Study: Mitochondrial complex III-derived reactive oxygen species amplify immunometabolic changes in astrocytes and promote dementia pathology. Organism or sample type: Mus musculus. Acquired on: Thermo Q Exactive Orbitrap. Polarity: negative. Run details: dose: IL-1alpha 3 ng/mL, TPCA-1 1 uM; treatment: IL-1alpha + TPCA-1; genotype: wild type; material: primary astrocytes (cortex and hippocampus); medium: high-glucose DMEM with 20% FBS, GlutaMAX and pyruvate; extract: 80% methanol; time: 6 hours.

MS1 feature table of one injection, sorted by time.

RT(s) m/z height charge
125 225.186 1.9e5 -
125 528.272 8.7e4 -
125 243.196 5.9e4 -
125 138.031 5.2e4 -
125 295.155 4.8e4 -
125 255.124 4.4e4 -
125 608.393 3.0e4 -
126 295.227 9.0e4 -
126 215.038 8.5e4 -
126 311.223 7.5e4 -
126 351.127 6.3e4 -
126 223.170 5.8e4 -
126 272.231 5.7e4 -
126 375.158 5.7e4 -
128 213.186 3.1e5 1
128 584.356 1.1e5 -
128 492.346 8.5e4 -
128 568.362 7.6e4 -
128 604.362 7.4e4 1
128 155.071 5.9e4 -
128 173.025 5.8e4 -
128 566.382 5.2e4 -
128 296.044 4.8e4 -
128 630.377 4.8e4 -
128 253.145 3.5e4 -
128 270.207 2.8e4 -
129 293.176 4.0e5 1
129 628.362 5.6e4 -
129 299.201 4.9e4 -
129 231.033 4.5e4 -
129 229.054 4.2e4 -
129 273.092 3.7e4 -
129 279.196 3.5e4 -
129 289.087 3.3e4 -
129 217.181 3.2e4 -
130 271.228 2.9e5 -
130 602.346 1.9e5 1
130 241.181 1.1e5 -
130 155.027 7.9e4 -
130 239.165 5.2e4 -
130 329.152 5.2e4 -
130 255.197 4.8e4 -
130 192.066 3.5e4 -
130 579.349 3.3e4 -
130 180.030 2.7e4 -
131 313.238 8.6e4 -
131 538.351 8.5e4 -
131 197.155 7.1e4 -
131 528.309 6.4e4 1
131 241.108 4.4e4 -
131 249.149 3.6e4 -
131 493.349 3.5e4 -
131 243.160 3.4e4 -
132 482.294 1.8e5 1
132 582.342 8.2e4 1
132 558.333 6.4e4 -
132 283.191 5.8e4 -
132 484.364 4.8e4 -
132 341.160 4.2e4 -
132 365.139 4.2e4 -
132 259.137 3.8e4 -
132 238.128 3.4e4 -
132 569.365 3.1e4 -
134 185.154 2.3e5 1
134 578.346 8.9e4 -
134 215.165 7.7e4 -
134 269.139 7.7e4 -
134 181.054 5.9e4 -
134 566.346 4.4e4 -
134 458.348 4.3e4 -
134 244.137 4.3e4 -
134 525.281 3.8e4 -
134 179.046 3.3e4 -
134 463.302 3.0e4 -
135 464.314 1.1e5 1
135 480.310 8.8e4 -
135 526.293 6.4e4 -
135 140.072 3.7e4 -
135 460.289 2.9e4 -
136 500.278 2.6e5 1
136 540.331 8.1e4 -
136 401.087 7.1e4 -
137 230.997 4.1e5 1
137 367.064 3.3e5 1
137 556.324 2.0e5 1
137 530.301 1.2e5 1
137 315.254 1.0e5 -
137 462.299 9.1e4 -
137 165.030 5.1e4 -
137 227.165 4.7e4 -
137 413.200 3.2e4 -
137 409.236 3.2e4 -
137 170.021 3.1e4 -
139 524.278 1.2e5 -
139 540.367 3.1e4 -
139 154.062 3.0e4 -
140 478.293 1.4e5 1
140 183.139 3.2e4 -
140 379.216 3.1e4 -
141 552.330 2.0e5 1
